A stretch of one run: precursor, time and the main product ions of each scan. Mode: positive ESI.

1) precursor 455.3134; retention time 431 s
m/z 239.0750 Th / 145, 303.2950 Th / 150, 313.8400 Th / 128, 314.8240 Th / 223, 315.1451 Th / 1000, 329.1130 Th / 389, 329.6790 Th / 150, 348.6771 Th / 314, 364.8281 Th / 198, 387.0131 Th / 177, 395.4840 Th / 402, 396.3280 Th / 187, 409.2860 Th / 642, 409.8050 Th / 183, 410.3161 Th / 356, 411.3231 Th / 187, 438.3050 Th / 662, 446.7720 Th / 535

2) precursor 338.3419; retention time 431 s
m/z 83.0040 Th / 381, 93.0650 Th / 117, 133.0730 Th / 134, 147.0640 Th / 109, 163.0620 Th / 129, 171.1000 Th / 1000, 233.2321 Th / 97, 237.9920 Th / 125, 240.2400 Th / 130, 264.9800 Th / 116, 268.2231 Th / 114, 296.0020 Th / 143, 297.0781 Th / 129, 302.8600 Th / 199, 303.2840 Th / 537, 320.0130 Th / 146, 321.2840 Th / 553, 321.6680 Th / 155

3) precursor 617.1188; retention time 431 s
m/z 225.0050 Th / 53, 225.9421 Th / 30, 227.0040 Th / 27, 282.1020 Th / 29, 283.1230 Th / 38, 284.0560 Th / 57, 297.2560 Th / 29, 298.0460 Th / 27, 299.1350 Th / 75, 300.0340 Th / 46, 300.9890 Th / 141, 301.9881 Th / 99, 302.9690 Th / 36, 357.1790 Th / 46, 358.1781 Th / 72, 359.0820 Th / 44, 359.9990 Th / 34, 617.1240 Th / 1000

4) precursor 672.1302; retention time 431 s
m/z 105.0550 Th / 95, 132.9501 Th / 46, 223.0470 Th / 552, 225.0160 Th / 269, 280.9881 Th / 128, 296.9440 Th / 50, 299.0210 Th / 262, 340.9971 Th / 126, 344.9671 Th / 197, 357.0661 Th / 208, 359.0280 Th / 217, 388.7140 Th / 44, 415.1350 Th / 1000, 431.0500 Th / 99, 432.9680 Th / 180, 468.2121 Th / 46, 636.9271 Th / 136, 655.3370 Th / 51

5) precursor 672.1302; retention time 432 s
m/z 280.9940 Th / 31, 341.0610 Th / 63, 357.0701 Th / 55, 373.2990 Th / 38, 415.0370 Th / 544, 416.0360 Th / 43, 430.9730 Th / 153, 433.0821 Th / 188, 466.6540 Th / 46, 551.3401 Th / 52, 551.7340 Th / 28, 603.7020 Th / 34, 637.1141 Th / 371, 653.8221 Th / 42, 654.3680 Th / 106, 655.1160 Th / 1000, 655.5601 Th / 272, 655.8670 Th / 51

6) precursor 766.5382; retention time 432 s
m/z 371.1571 Th / 159, 486.2550 Th / 269, 488.2670 Th / 341, 500.2550 Th / 363, 502.8570 Th / 175, 504.4690 Th / 380, 506.3010 Th / 198, 518.2911 Th / 155, 520.4660 Th / 518, 559.4210 Th / 148, 583.4810 Th / 197, 595.5970 Th / 161, 596.5320 Th / 531, 597.5610 Th / 972, 630.7420 Th / 136, 707.1530 Th / 536, 707.5060 Th / 1000, 722.9450 Th / 192

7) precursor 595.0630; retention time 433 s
m/z 91.0020 Th / 13, 207.0780 Th / 101, 208.9410 Th / 24, 223.0710 Th / 198, 225.0820 Th / 145, 264.8970 Th / 20, 266.9671 Th / 106, 268.9420 Th / 27, 281.0330 Th / 1000, 282.8630 Th / 12, 284.9750 Th / 99, 298.9990 Th / 278, 338.9351 Th / 10, 355.0721 Th / 303

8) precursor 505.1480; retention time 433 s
m/z 72.9670 Th / 181, 147.0510 Th / 147, 148.9010 Th / 33, 281.1360 Th / 44, 298.8311 Th / 115, 385.0700 Th / 43, 400.9861 Th / 1000, 401.3050 Th / 178, 401.9741 Th / 39, 418.8520 Th / 109

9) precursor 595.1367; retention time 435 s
m/z 105.0100 Th / 18, 187.2420 Th / 19, 223.1140 Th / 233, 224.9560 Th / 126, 281.0590 Th / 799, 283.0591 Th / 53, 284.9971 Th / 49, 297.0391 Th / 313, 298.9920 Th / 1000, 299.8270 Th / 38, 309.9860 Th / 19, 355.0421 Th / 911, 355.6640 Th / 50, 356.0760 Th / 32, 371.1140 Th / 25, 373.7160 Th / 20, 400.9621 Th / 37, 458.7430 Th / 19

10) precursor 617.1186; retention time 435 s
m/z 223.0620 Th / 22, 225.0130 Th / 32, 282.1820 Th / 21, 283.1190 Th / 52, 283.9141 Th / 36, 298.2110 Th / 25, 299.0050 Th / 75, 300.0620 Th / 135, 300.9710 Th / 59, 301.6870 Th / 20, 302.0280 Th / 113, 356.0710 Th / 33, 357.2120 Th / 96, 358.0670 Th / 60, 358.9570 Th / 99, 360.0150 Th / 47, 420.9570 Th / 29, 617.1191 Th / 1000

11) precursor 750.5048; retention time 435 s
m/z 86.0210 Th / 373, 146.8980 Th / 316, 190.9860 Th / 115, 261.2400 Th / 78, 349.9661 Th / 99, 351.7480 Th / 133, 352.9350 Th / 78, 544.2490 Th / 187, 545.6010 Th / 128, 567.2941 Th / 290, 567.6190 Th / 317, 595.5350 Th / 1000, 595.9730 Th / 242, 614.9690 Th / 118, 691.4160 Th / 858, 691.8770 Th / 86, 692.7440 Th / 505

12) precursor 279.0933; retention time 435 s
m/z 56.9000 Th / 61, 80.9250 Th / 146, 149.0650 Th / 762, 164.9840 Th / 214, 167.1330 Th / 156, 172.7980 Th / 69, 177.0760 Th / 52, 194.0100 Th / 60, 195.1461 Th / 326, 219.0560 Th / 727, 223.1290 Th / 1000, 233.0511 Th / 104, 234.0970 Th / 38, 251.0670 Th / 675, 261.2070 Th / 70, 261.9380 Th / 62

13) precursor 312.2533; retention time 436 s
m/z 59.9601 Th / 66, 68.9890 Th / 56, 89.0360 Th / 43, 94.8750 Th / 53, 107.8950 Th / 112, 121.0570 Th / 346, 166.8940 Th / 59, 183.1280 Th / 1000, 209.0381 Th / 72, 239.2050 Th / 63, 251.1370 Th / 65, 294.8470 Th / 47

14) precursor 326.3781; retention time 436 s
m/z 142.1100 Th / 93, 165.0350 Th / 143, 183.0760 Th / 1000, 185.0871 Th / 91, 201.2000 Th / 86, 223.0530 Th / 183, 233.1930 Th / 105, 257.7650 Th / 89, 266.1150 Th / 138, 267.1300 Th / 118, 279.0500 Th / 174, 280.1381 Th / 427, 280.7691 Th / 126, 290.1850 Th / 137, 290.9731 Th / 203, 308.7410 Th / 261, 309.1130 Th / 308, 323.1581 Th / 96

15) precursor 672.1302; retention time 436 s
m/z 89.0640 Th / 40, 91.0930 Th / 45, 105.0121 Th / 62, 221.0390 Th / 103, 223.0780 Th / 542, 225.0641 Th / 89, 299.0470 Th / 69, 341.1260 Th / 168, 344.8160 Th / 78, 345.2480 Th / 41, 357.0591 Th / 119, 358.8980 Th / 364, 415.0190 Th / 1000, 415.4600 Th / 47, 431.0681 Th / 98, 433.0081 Th / 115, 637.1290 Th / 53, 655.4581 Th / 59

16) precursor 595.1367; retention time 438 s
m/z 133.1170 Th / 31, 223.0771 Th / 197, 224.8731 Th / 87, 226.8211 Th / 27, 244.1531 Th / 41, 263.0680 Th / 32, 281.0171 Th / 675, 283.0211 Th / 81, 284.8920 Th / 27, 296.9820 Th / 194, 297.3120 Th / 101, 298.9330 Th / 1000, 355.0580 Th / 864, 355.9711 Th / 94, 356.3960 Th / 31, 371.2020 Th / 45, 390.8121 Th / 61, 578.5110 Th / 27

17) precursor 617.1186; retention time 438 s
m/z 222.9570 Th / 414, 226.0990 Th / 174, 282.9841 Th / 637, 299.0530 Th / 270, 299.8750 Th / 561, 300.9070 Th / 169, 301.3660 Th / 185, 302.0670 Th / 783, 303.0260 Th / 340, 303.9080 Th / 195, 311.1920 Th / 212, 354.8141 Th / 346, 357.0020 Th / 436, 357.3300 Th / 182, 358.0630 Th / 1000, 358.3930 Th / 258, 359.2411 Th / 508, 496.1370 Th / 198

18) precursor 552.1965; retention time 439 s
m/z 147.1041 Th / 81, 147.1115 Th / 90, 147.1187 Th / 52, 223.0633 Th / 1000, 239.0950 Th / 43, 246.1230 Th / 43, 281.0507 Th / 101, 297.0822 Th / 91, 299.0614 Th / 459, 313.1130 Th / 95, 315.0923 Th / 125, 355.0699 Th / 480, 359.0285 Th / 124, 371.1010 Th / 447, 373.0793 Th / 48, 389.8799 Th / 38, 429.0884 Th / 731, 445.1198 Th / 171

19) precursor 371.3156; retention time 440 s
m/z 71.0160 Th / 106, 86.0921 Th / 30, 89.0941 Th / 28, 91.1150 Th / 131, 101.0510 Th / 219, 110.9970 Th / 518, 129.0411 Th / 962, 147.0930 Th / 1000, 234.9180 Th / 32, 241.2490 Th / 80, 259.0110 Th / 65, 268.8161 Th / 48, 284.9200 Th / 122, 310.9080 Th / 30, 315.0350 Th / 27, 335.1730 Th / 29, 354.7470 Th / 47, 355.0980 Th / 142

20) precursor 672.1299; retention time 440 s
m/z 133.0710 Th / 48, 220.9910 Th / 153, 223.1271 Th / 498, 225.0460 Th / 216, 284.9750 Th / 100, 297.2130 Th / 49, 299.0030 Th / 82, 315.1150 Th / 54, 341.0010 Th / 350, 345.0481 Th / 93, 356.9720 Th / 85, 358.7950 Th / 216, 359.1220 Th / 61, 415.0640 Th / 1000, 432.9711 Th / 91, 460.8260 Th / 54, 637.0190 Th / 63, 655.6330 Th / 70

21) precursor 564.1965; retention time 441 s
m/z 89.0430 Th / 125, 91.0350 Th / 50, 132.8670 Th / 43, 223.0101 Th / 517, 225.1191 Th / 106, 285.0100 Th / 321, 297.9830 Th / 48, 306.9210 Th / 62, 354.9980 Th / 1000, 356.1820 Th / 29, 358.9661 Th / 98, 371.1220 Th / 613, 372.9780 Th / 26, 429.1560 Th / 152, 445.0580 Th / 205, 446.9240 Th / 36, 479.0941 Th / 43, 547.2170 Th / 19

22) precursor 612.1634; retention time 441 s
m/z 147.1087 Th / 10, 223.0633 Th / 398, 281.0510 Th / 121, 297.0821 Th / 1000, 299.0615 Th / 598, 355.0697 Th / 861, 371.1008 Th / 77, 373.0802 Th / 102, 505.0854 Th / 12

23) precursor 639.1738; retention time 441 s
m/z 257.2610 Th / 109, 265.1380 Th / 78, 269.1330 Th / 89, 297.0990 Th / 77, 355.0050 Th / 137, 487.1010 Th / 90, 503.5511 Th / 87, 504.2770 Th / 84, 527.6971 Th / 211, 533.1260 Th / 81, 535.5120 Th / 93, 571.6980 Th / 160, 579.8201 Th / 264, 596.6210 Th / 82, 618.1851 Th / 271, 622.4360 Th / 161, 623.5250 Th / 1000, 631.6710 Th / 150

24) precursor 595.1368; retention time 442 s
m/z 104.9811 Th / 35, 223.0040 Th / 281, 225.0950 Th / 81, 228.0880 Th / 38, 265.1960 Th / 60, 281.0190 Th / 650, 284.9171 Th / 147, 297.0720 Th / 230, 298.1160 Th / 24, 299.0830 Th / 722, 308.1000 Th / 22, 355.0731 Th / 1000, 373.3240 Th / 29, 398.0370 Th / 28, 401.2180 Th / 27, 458.7800 Th / 33, 469.1610 Th / 52, 582.5530 Th / 22

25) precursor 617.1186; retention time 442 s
m/z 223.0960 Th / 287, 224.2050 Th / 383, 224.8830 Th / 247, 225.8330 Th / 391, 282.9481 Th / 270, 284.1530 Th / 243, 285.0860 Th / 211, 286.0290 Th / 155, 299.3241 Th / 286, 300.2251 Th / 165, 301.1371 Th / 433, 301.8061 Th / 163, 303.1140 Th / 256, 304.0400 Th / 196, 357.1190 Th / 1000, 358.0790 Th / 833, 358.9730 Th / 999, 359.9630 Th / 393

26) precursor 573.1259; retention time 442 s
m/z 146.8080 Th / 341, 226.9960 Th / 567, 232.9670 Th / 409, 235.1011 Th / 356, 255.2471 Th / 249, 288.8430 Th / 515, 310.7650 Th / 383, 322.8920 Th / 825, 368.8351 Th / 367, 390.7540 Th / 521, 424.3540 Th / 263, 436.8790 Th / 1000, 470.5150 Th / 277

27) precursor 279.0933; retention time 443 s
m/z 58.9060 Th / 245, 87.0680 Th / 130, 148.0240 Th / 55, 148.8901 Th / 897, 164.9010 Th / 96, 167.0300 Th / 428, 170.9170 Th / 85, 195.0170 Th / 89, 201.0710 Th / 104, 205.1360 Th / 92, 218.9230 Th / 662, 222.9530 Th / 1000, 233.0160 Th / 813, 250.9990 Th / 859

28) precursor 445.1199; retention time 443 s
m/z 72.9400 Th / 49, 90.9930 Th / 99, 128.9850 Th / 155, 148.8380 Th / 78, 156.0881 Th / 56, 204.1470 Th / 136, 215.9780 Th / 56, 241.1720 Th / 72, 314.9610 Th / 56, 315.2950 Th / 121, 316.3780 Th / 299, 322.2910 Th / 67, 341.0050 Th / 414, 342.8831 Th / 108, 358.9770 Th / 1000, 428.0940 Th / 213, 429.0031 Th / 384, 429.4230 Th / 139

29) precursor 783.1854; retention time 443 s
m/z 286.0940 Th / 285, 432.0150 Th / 275, 433.3300 Th / 384, 433.9200 Th / 340, 447.8820 Th / 235, 507.1610 Th / 372, 508.0360 Th / 263, 509.4321 Th / 266, 523.4790 Th / 212, 578.6750 Th / 378, 597.5550 Th / 409, 598.2451 Th / 307, 598.5690 Th / 301, 646.8870 Th / 1000, 714.9620 Th / 980, 736.6771 Th / 449, 748.1700 Th / 302, 754.4930 Th / 376

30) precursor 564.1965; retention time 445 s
m/z 91.1020 Th / 95, 164.8770 Th / 29, 223.0060 Th / 487, 225.0390 Th / 112, 235.0660 Th / 36, 281.0350 Th / 176, 284.8871 Th / 98, 296.9050 Th / 96, 298.9940 Th / 157, 307.1470 Th / 30, 341.0750 Th / 42, 355.1770 Th / 1000, 356.8110 Th / 35, 358.9600 Th / 45, 359.2790 Th / 34, 371.0760 Th / 636, 429.0410 Th / 319, 534.4080 Th / 35

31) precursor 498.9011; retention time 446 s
m/z 90.9750 Th / 149, 158.8391 Th / 413, 174.9900 Th / 69, 226.9300 Th / 1000, 259.2080 Th / 89, 269.2380 Th / 72, 295.0560 Th / 81, 304.7560 Th / 36, 310.1660 Th / 42, 363.1790 Th / 128, 412.1960 Th / 60, 430.8360 Th / 36, 439.0130 Th / 55, 446.1810 Th / 83, 447.4480 Th / 80

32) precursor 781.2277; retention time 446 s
m/z 184.0880 Th / 1000, 281.1201 Th / 146, 287.0170 Th / 247, 299.0561 Th / 178, 301.0580 Th / 248, 301.9090 Th / 147, 354.9930 Th / 324, 356.1830 Th / 330, 357.0360 Th / 845, 358.0471 Th / 676, 359.0460 Th / 257, 360.0610 Th / 216, 373.0471 Th / 426, 374.1371 Th / 257, 375.0290 Th / 199, 431.1190 Th / 176, 432.0830 Th / 364, 448.1451 Th / 160

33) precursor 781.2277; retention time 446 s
m/z 281.0850 Th / 330, 282.0100 Th / 334, 282.9401 Th / 896, 284.0540 Th / 614, 342.9670 Th / 258, 355.9880 Th / 320, 357.1120 Th / 437, 358.0240 Th / 309, 374.1300 Th / 306, 431.1150 Th / 479, 432.0951 Th / 484, 433.0800 Th / 270, 448.0070 Th / 277, 505.1031 Th / 367, 506.0840 Th / 668, 507.0400 Th / 734, 508.1720 Th / 819, 746.1390 Th / 1000

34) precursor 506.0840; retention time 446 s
m/z 73.0400 Th / 349, 147.0720 Th / 133, 148.1110 Th / 129, 149.0420 Th / 459, 150.9340 Th / 150, 221.0000 Th / 86, 222.9980 Th / 205, 281.0520 Th / 407, 282.1090 Th / 391, 282.9770 Th / 1000, 283.9860 Th / 435, 285.0221 Th / 216, 301.1230 Th / 124, 301.8480 Th / 100, 329.1530 Th / 99, 329.8240 Th / 129, 344.0330 Th / 96, 347.0021 Th / 113

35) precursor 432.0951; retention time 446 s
m/z 73.0120 Th / 1000, 74.0280 Th / 110, 75.0480 Th / 191, 149.0260 Th / 385, 149.9401 Th / 149, 150.8840 Th / 142, 152.9051 Th / 36, 225.9440 Th / 75, 325.8480 Th / 76, 327.0110 Th / 321, 328.9930 Th / 53, 340.9760 Th / 39, 341.9231 Th / 232, 342.9910 Th / 258, 343.4081 Th / 94, 343.9860 Th / 85, 344.8241 Th / 141, 360.8110 Th / 73

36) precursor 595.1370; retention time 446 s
m/z 221.1240 Th / 55, 223.0080 Th / 281, 271.1591 Th / 43, 280.9040 Th / 217, 283.2500 Th / 79, 296.9720 Th / 249, 297.3630 Th / 71, 298.2990 Th / 103, 298.9781 Th / 1000, 299.3240 Th / 66, 301.3101 Th / 65, 338.2261 Th / 59, 339.8300 Th / 46, 354.9820 Th / 601, 373.1651 Th / 119, 376.2550 Th / 76, 458.6811 Th / 92, 520.9780 Th / 63

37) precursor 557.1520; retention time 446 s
m/z 89.0150 Th / 272, 223.1460 Th / 361, 224.0390 Th / 223, 225.1260 Th / 181, 226.9820 Th / 311, 283.0600 Th / 373, 285.9531 Th / 194, 301.0470 Th / 199, 352.8150 Th / 180, 358.0611 Th / 682, 359.0630 Th / 1000, 359.9520 Th / 267, 360.7430 Th / 250, 373.7540 Th / 161, 374.1610 Th / 770, 375.9510 Th / 461, 376.2790 Th / 228, 450.2160 Th / 181

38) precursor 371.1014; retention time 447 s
m/z 70.9910 Th / 65, 72.9861 Th / 596, 90.9890 Th / 241, 101.0330 Th / 98, 111.1280 Th / 175, 129.0650 Th / 303, 146.9110 Th / 180, 148.9940 Th / 17, 267.0331 Th / 19, 269.0270 Th / 67, 281.0780 Th / 47, 285.0031 Th / 907, 298.9540 Th / 29, 353.9701 Th / 28, 355.0221 Th / 1000, 355.7640 Th / 50, 356.2970 Th / 13, 362.1770 Th / 30

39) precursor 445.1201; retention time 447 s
m/z 72.9820 Th / 313, 149.0821 Th / 392, 167.0340 Th / 52, 203.1690 Th / 67, 212.9761 Th / 90, 225.0791 Th / 165, 239.0850 Th / 91, 269.7900 Th / 58, 309.1801 Th / 65, 316.0080 Th / 68, 325.0881 Th / 56, 341.0850 Th / 897, 342.1260 Th / 88, 343.3670 Th / 167, 359.0221 Th / 1000, 361.9680 Th / 62, 428.5010 Th / 139, 429.1681 Th / 723

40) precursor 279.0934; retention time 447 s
m/z 72.9690 Th / 105, 87.0310 Th / 132, 100.8720 Th / 76, 134.9140 Th / 64, 145.0330 Th / 57, 149.0030 Th / 600, 165.1410 Th / 361, 167.0230 Th / 426, 178.8750 Th / 164, 195.0250 Th / 407, 205.0060 Th / 244, 219.0480 Th / 513, 222.9120 Th / 1000, 223.2540 Th / 294, 233.0790 Th / 363, 250.9501 Th / 698, 251.2680 Th / 396

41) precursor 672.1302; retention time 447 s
m/z 89.1061 Th / 169, 133.1660 Th / 183, 175.0680 Th / 123, 221.1251 Th / 181, 223.1680 Th / 680, 298.9930 Th / 95, 340.7290 Th / 84, 341.1211 Th / 216, 357.1530 Th / 92, 358.9370 Th / 338, 415.1000 Th / 1000, 431.4430 Th / 132, 433.0110 Th / 150, 535.4180 Th / 151, 548.9980 Th / 65, 551.3590 Th / 129, 557.6030 Th / 64, 637.1600 Th / 110

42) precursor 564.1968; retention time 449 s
m/z 91.0751 Th / 65, 132.9850 Th / 53, 223.0850 Th / 504, 225.0310 Th / 39, 281.1710 Th / 59, 285.0491 Th / 176, 299.0561 Th / 227, 341.0300 Th / 72, 355.0980 Th / 1000, 355.8980 Th / 57, 358.9621 Th / 71, 359.6580 Th / 53, 371.1241 Th / 691, 373.0321 Th / 34, 429.0610 Th / 94, 445.1450 Th / 290, 546.6530 Th / 35, 547.1770 Th / 186

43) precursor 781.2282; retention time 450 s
m/z 184.1400 Th / 962, 185.0600 Th / 248, 207.8750 Th / 196, 285.1300 Th / 181, 298.9580 Th / 248, 300.0881 Th / 197, 301.1351 Th / 348, 355.1250 Th / 214, 355.9470 Th / 294, 357.0351 Th / 715, 358.0970 Th / 1000, 358.9280 Th / 297, 360.0580 Th / 382, 360.8660 Th / 204, 372.1070 Th / 285, 374.1140 Th / 266, 431.1640 Th / 267, 432.0681 Th / 214

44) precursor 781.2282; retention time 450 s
m/z 281.0320 Th / 422, 281.9701 Th / 470, 282.9720 Th / 706, 284.0030 Th / 313, 343.0011 Th / 319, 357.0350 Th / 382, 373.0870 Th / 441, 374.1341 Th / 271, 431.0830 Th / 504, 432.0720 Th / 472, 434.1990 Th / 361, 448.1851 Th / 328, 505.0561 Th / 363, 506.1070 Th / 924, 507.1270 Th / 479, 508.0301 Th / 586, 693.4940 Th / 283, 746.1260 Th / 1000

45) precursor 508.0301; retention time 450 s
m/z 73.0080 Th / 375, 74.9880 Th / 233, 147.0370 Th / 164, 148.9760 Th / 393, 149.9620 Th / 245, 150.9590 Th / 361, 221.0300 Th / 160, 281.0370 Th / 172, 282.1170 Th / 302, 283.0640 Th / 1000, 283.9730 Th / 416, 285.0261 Th / 806, 300.6810 Th / 160, 301.0170 Th / 319, 306.2610 Th / 145, 329.0811 Th / 300, 330.0261 Th / 134, 343.0810 Th / 144

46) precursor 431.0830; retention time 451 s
m/z 73.0240 Th / 1000, 73.9390 Th / 182, 75.0831 Th / 193, 146.9760 Th / 182, 148.1350 Th / 170, 149.0830 Th / 397, 150.8730 Th / 216, 225.1430 Th / 86, 325.0500 Th / 169, 326.1340 Th / 103, 327.0210 Th / 205, 341.1010 Th / 157, 341.9621 Th / 230, 342.9850 Th / 581, 343.3031 Th / 177, 344.2340 Th / 83, 359.2600 Th / 101, 360.9351 Th / 214

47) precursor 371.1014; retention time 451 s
m/z 71.0950 Th / 56, 72.9910 Th / 395, 91.0900 Th / 153, 101.0811 Th / 77, 111.0521 Th / 241, 129.0350 Th / 364, 147.1000 Th / 194, 149.0500 Th / 20, 223.0780 Th / 21, 268.9451 Th / 42, 281.0350 Th / 35, 284.9880 Th / 617, 286.0480 Th / 18, 298.8600 Th / 18, 299.3210 Th / 25, 339.1390 Th / 18, 355.1031 Th / 1000, 355.6870 Th / 41

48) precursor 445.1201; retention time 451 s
m/z 68.9680 Th / 57, 72.9710 Th / 118, 91.0270 Th / 188, 119.0941 Th / 41, 147.0401 Th / 34, 149.0391 Th / 225, 167.0190 Th / 82, 223.0330 Th / 37, 269.2241 Th / 39, 315.0320 Th / 38, 316.2321 Th / 48, 324.9901 Th / 35, 341.0830 Th / 408, 343.1960 Th / 203, 358.3760 Th / 129, 358.9741 Th / 1000, 428.3931 Th / 83, 429.1170 Th / 368

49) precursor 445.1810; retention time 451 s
m/z 73.0361 Th / 1000, 91.0190 Th / 48, 147.0531 Th / 264, 148.9740 Th / 385, 167.0010 Th / 16, 206.9780 Th / 141, 209.0531 Th / 17, 221.0800 Th / 25, 223.0680 Th / 61, 225.0141 Th / 128, 227.0751 Th / 17, 267.0970 Th / 19, 281.0180 Th / 39, 284.9300 Th / 22, 324.9810 Th / 350, 340.9950 Th / 501, 342.0250 Th / 25, 358.9890 Th / 93

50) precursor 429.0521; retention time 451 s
m/z 73.0561 Th / 1000, 75.0190 Th / 22, 146.9860 Th / 253, 149.0660 Th / 481, 206.9280 Th / 47, 225.2261 Th / 21, 284.9720 Th / 61, 324.8841 Th / 284, 325.3280 Th / 94, 325.8210 Th / 33, 340.9351 Th / 412, 341.3530 Th / 63, 359.2381 Th / 117, 366.2120 Th / 28, 412.9990 Th / 45

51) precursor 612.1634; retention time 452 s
m/z 147.1030 Th / 10, 147.1099 Th / 13, 223.0636 Th / 248, 281.0512 Th / 129, 283.0300 Th / 11, 297.0823 Th / 1000, 299.0616 Th / 599, 355.0698 Th / 744, 371.1009 Th / 167, 373.0802 Th / 98, 612.1622 Th / 28

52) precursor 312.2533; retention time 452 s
m/z 89.1070 Th / 242, 95.0440 Th / 104, 107.9960 Th / 80, 117.0980 Th / 52, 183.0630 Th / 1000, 183.7820 Th / 69, 195.1370 Th / 137, 206.9990 Th / 174, 208.9210 Th / 49, 239.0420 Th / 163, 241.1600 Th / 65, 248.2321 Th / 59, 253.9320 Th / 56, 277.2670 Th / 106, 295.1420 Th / 93

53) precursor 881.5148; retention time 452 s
m/z 124.1011 Th / 68, 149.0950 Th / 60, 238.8810 Th / 55, 264.9250 Th / 39, 282.9791 Th / 1000, 283.2950 Th / 58, 330.9320 Th / 88, 455.2120 Th / 38, 599.5630 Th / 185, 600.5470 Th / 61, 610.2320 Th / 41, 621.5770 Th / 202, 722.4510 Th / 43, 738.3850 Th / 50

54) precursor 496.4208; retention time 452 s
m/z 89.0230 Th / 145, 105.1030 Th / 63, 133.1431 Th / 340, 175.0360 Th / 65, 177.0770 Th / 256, 240.2630 Th / 52, 271.0380 Th / 205, 283.2480 Th / 1000, 284.1420 Th / 90, 292.8260 Th / 81, 300.9691 Th / 55, 355.4120 Th / 58, 375.2920 Th / 68, 392.8090 Th / 69, 427.9730 Th / 51, 468.1230 Th / 58, 479.3530 Th / 197, 480.3030 Th / 44

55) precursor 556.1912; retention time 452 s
m/z 230.8052 Th / 249, 346.6729 Th / 277, 358.0676 Th / 340, 371.2279 Th / 333, 374.1009 Th / 707, 374.7685 Th / 260, 375.0974 Th / 346, 376.0970 Th / 1000, 400.4414 Th / 282, 450.1187 Th / 501

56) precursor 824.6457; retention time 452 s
m/z 198.1031 Th / 31, 199.1651 Th / 77, 221.7630 Th / 39, 227.1360 Th / 809, 255.1790 Th / 1000, 299.8600 Th / 39, 355.0901 Th / 62, 420.1650 Th / 37, 486.2371 Th / 45, 495.0030 Th / 31, 539.3060 Th / 39, 567.3470 Th / 33, 570.1370 Th / 43, 707.2770 Th / 52, 715.4420 Th / 31, 737.4310 Th / 464, 774.3051 Th / 50, 780.6710 Th / 38

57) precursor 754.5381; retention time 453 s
m/z 453.1960 Th / 132, 472.9450 Th / 117, 474.3490 Th / 194, 475.2501 Th / 299, 476.3330 Th / 435, 492.3751 Th / 323, 494.3730 Th / 1000, 500.3670 Th / 628, 502.3700 Th / 236, 518.4141 Th / 811, 520.3510 Th / 396, 547.5411 Th / 218, 569.5700 Th / 123, 571.5500 Th / 721, 584.4141 Th / 246, 585.2321 Th / 144, 585.6481 Th / 151, 597.5311 Th / 144

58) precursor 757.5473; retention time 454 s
m/z 95.0660 Th / 36, 105.9140 Th / 15, 111.1090 Th / 17, 184.0780 Th / 106, 185.0430 Th / 52, 186.0411 Th / 48, 187.1520 Th / 16, 219.0530 Th / 15, 263.2190 Th / 24, 281.0350 Th / 28, 299.2020 Th / 22, 311.2030 Th / 18, 337.3730 Th / 38, 350.4030 Th / 23, 355.1501 Th / 18, 573.2220 Th / 60, 573.5790 Th / 1000, 574.3541 Th / 68

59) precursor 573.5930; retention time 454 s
m/z 79.0681 Th / 199, 81.0041 Th / 1000, 83.0310 Th / 203, 93.0880 Th / 298, 95.0841 Th / 759, 97.0620 Th / 267, 105.0100 Th / 62, 107.0820 Th / 314, 109.0701 Th / 387, 119.1300 Th / 66, 121.0891 Th / 432, 133.1231 Th / 112, 135.0831 Th / 187, 137.1370 Th / 123, 149.0920 Th / 146, 151.1820 Th / 75, 175.1120 Th / 108, 237.0870 Th / 68

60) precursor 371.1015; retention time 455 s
m/z 72.9960 Th / 289, 91.0340 Th / 263, 101.1040 Th / 141, 111.0681 Th / 507, 129.0490 Th / 1000, 147.0960 Th / 512, 148.0580 Th / 32, 168.9550 Th / 29, 258.9990 Th / 41, 268.2410 Th / 84, 268.9791 Th / 67, 284.9961 Th / 751, 303.0141 Th / 43, 327.0331 Th / 43, 338.9070 Th / 47, 354.9720 Th / 595, 355.3470 Th / 267, 355.7700 Th / 57

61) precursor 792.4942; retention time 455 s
m/z 87.0070 Th / 26, 105.1450 Th / 19, 146.9270 Th / 31, 162.9480 Th / 314, 183.7800 Th / 20, 184.1301 Th / 1000, 237.0330 Th / 20, 304.9930 Th / 40, 463.0440 Th / 36, 520.7350 Th / 47, 571.4480 Th / 70, 588.5760 Th / 34, 609.3960 Th / 90, 656.0320 Th / 26, 733.4590 Th / 737, 734.1560 Th / 31, 734.6420 Th / 46, 735.1700 Th / 28

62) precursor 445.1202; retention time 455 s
m/z 72.9760 Th / 220, 90.9330 Th / 252, 149.1600 Th / 274, 159.0760 Th / 123, 166.9840 Th / 135, 201.2510 Th / 127, 202.9980 Th / 264, 259.2150 Th / 132, 287.2510 Th / 156, 315.0941 Th / 431, 340.7860 Th / 268, 341.1420 Th / 190, 343.2910 Th / 653, 358.8690 Th / 1000, 393.2910 Th / 484, 410.2211 Th / 168, 428.4711 Th / 656, 429.0650 Th / 821

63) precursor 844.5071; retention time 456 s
m/z 146.9290 Th / 129, 149.0020 Th / 15, 293.1090 Th / 15, 361.2190 Th / 16, 439.2630 Th / 19, 542.7460 Th / 12, 571.4720 Th / 67, 593.4910 Th / 284, 604.4940 Th / 14, 717.4720 Th / 269, 719.7940 Th / 18, 722.2241 Th / 12, 776.6011 Th / 1000, 777.1170 Th / 14, 777.7950 Th / 103, 778.4900 Th / 12, 792.4760 Th / 18

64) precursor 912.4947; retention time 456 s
m/z 146.9770 Th / 137, 299.2951 Th / 19, 439.3250 Th / 34, 525.0750 Th / 27, 571.5710 Th / 49, 593.2150 Th / 57, 593.5450 Th / 504, 623.7800 Th / 23, 624.8460 Th / 50, 717.5500 Th / 390, 769.4530 Th / 40, 776.3021 Th / 71, 776.6230 Th / 1000, 777.1180 Th / 30, 777.4640 Th / 105, 792.5770 Th / 56, 801.2310 Th / 16, 866.5461 Th / 36

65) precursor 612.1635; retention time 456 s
m/z 223.0634 Th / 306, 281.0510 Th / 115, 285.7269 Th / 10, 297.0822 Th / 1000, 299.0616 Th / 629, 355.0698 Th / 784, 371.1011 Th / 268, 373.0804 Th / 106, 434.4714 Th / 11, 504.3259 Th / 12, 510.1944 Th / 10, 577.1243 Th / 11, 595.1375 Th / 14, 595.3495 Th / 17, 612.1635 Th / 59

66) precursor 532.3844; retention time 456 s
m/z 86.9660 Th / 58, 89.0580 Th / 273, 121.0500 Th / 76, 133.0701 Th / 458, 165.0590 Th / 68, 177.1671 Th / 225, 209.1321 Th / 123, 227.0310 Th / 55, 233.2630 Th / 284, 248.8841 Th / 59, 255.2780 Th / 96, 258.9390 Th / 97, 277.1850 Th / 184, 277.6970 Th / 90, 297.0300 Th / 64, 396.7650 Th / 92, 403.3180 Th / 274, 515.3870 Th / 1000

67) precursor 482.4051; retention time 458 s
m/z 71.0310 Th / 68, 89.1180 Th / 114, 90.9750 Th / 45, 95.0240 Th / 29, 132.9771 Th / 233, 149.0210 Th / 42, 164.9920 Th / 34, 177.2010 Th / 83, 185.1340 Th / 26, 220.9630 Th / 81, 238.8860 Th / 90, 283.1331 Th / 1000, 289.0630 Th / 102, 301.8170 Th / 39, 437.0110 Th / 32, 464.3590 Th / 25, 465.3930 Th / 179, 466.4720 Th / 34

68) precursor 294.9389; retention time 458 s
m/z 90.9600 Th / 1000, 94.9160 Th / 63, 99.0000 Th / 42, 119.0790 Th / 44, 125.0680 Th / 42, 133.1611 Th / 61, 149.0810 Th / 38, 158.8991 Th / 659, 171.1120 Th / 74, 172.0451 Th / 353, 177.1150 Th / 41, 193.2020 Th / 68, 211.1080 Th / 59, 217.0300 Th / 39, 248.9380 Th / 72, 252.1490 Th / 47, 266.8690 Th / 68, 276.8291 Th / 165

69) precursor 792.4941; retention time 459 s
m/z 93.0750 Th / 18, 125.0820 Th / 13, 129.1280 Th / 17, 162.8880 Th / 232, 184.0870 Th / 201, 298.1300 Th / 18, 476.2620 Th / 11, 519.0020 Th / 12, 534.8740 Th / 13, 571.5511 Th / 57, 572.0010 Th / 29, 588.7030 Th / 11, 609.4670 Th / 157, 733.4501 Th / 1000, 733.8780 Th / 82, 734.6170 Th / 26

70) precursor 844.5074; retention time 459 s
m/z 147.0430 Th / 82, 247.0860 Th / 17, 571.4390 Th / 38, 571.8290 Th / 11, 593.4980 Th / 340, 594.6290 Th / 28, 717.4951 Th / 351, 717.9450 Th / 11, 776.0831 Th / 10, 776.5991 Th / 1000, 777.5970 Th / 115

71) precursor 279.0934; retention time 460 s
m/z 96.9870 Th / 56, 149.0101 Th / 848, 164.8990 Th / 110, 167.0180 Th / 479, 195.2280 Th / 157, 200.9170 Th / 127, 219.0941 Th / 372, 223.0700 Th / 1000, 232.8310 Th / 73, 251.1070 Th / 769

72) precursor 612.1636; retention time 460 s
m/z 120.0194 Th / 19, 122.9970 Th / 21, 131.0496 Th / 15, 131.9718 Th / 17, 140.9802 Th / 17, 223.0635 Th / 294, 228.0352 Th / 18, 251.0367 Th / 17, 281.0509 Th / 114, 297.0822 Th / 1000, 299.0615 Th / 598, 355.0697 Th / 773, 371.1011 Th / 356, 373.0805 Th / 133, 601.8300 Th / 20, 612.1628 Th / 88

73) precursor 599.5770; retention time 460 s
m/z 81.0201 Th / 1000, 83.0841 Th / 164, 85.0500 Th / 144, 91.0110 Th / 149, 93.0800 Th / 250, 109.0291 Th / 250, 111.1501 Th / 73, 119.1500 Th / 93, 121.0510 Th / 89, 123.0790 Th / 135, 131.1430 Th / 46, 133.0820 Th / 71, 137.1600 Th / 117, 149.0700 Th / 123, 153.1580 Th / 64, 163.1201 Th / 173, 174.9890 Th / 45, 207.2320 Th / 59

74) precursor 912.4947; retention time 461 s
m/z 146.9380 Th / 69, 432.0871 Th / 17, 571.3620 Th / 43, 572.7470 Th / 14, 573.0610 Th / 23, 593.4301 Th / 291, 593.7820 Th / 65, 594.3890 Th / 32, 594.7960 Th / 14, 717.4531 Th / 335, 718.0020 Th / 29, 775.6770 Th / 13, 776.6110 Th / 1000, 777.0551 Th / 55, 777.9070 Th / 100, 778.3840 Th / 14, 843.8990 Th / 18, 905.7400 Th / 19

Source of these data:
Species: Komagataella phaffii
Instrument: Orbitrap ID-X
Preparation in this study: Reverse phase Acquity HSS T3 column (2.1x150 mm, 1.8 um), ACN/water and IPA/ACN with ammonium formate and formic acid, 23 min gradient; Orbitrap ID-X, positive mode, MSn with ion trap MS3.
Material: yeast cells
Method: reverse phase, positive mode, MSn (MS3) on Orbitrap ID-X
Dataset: Komagataella phaffii lipids RP IDX
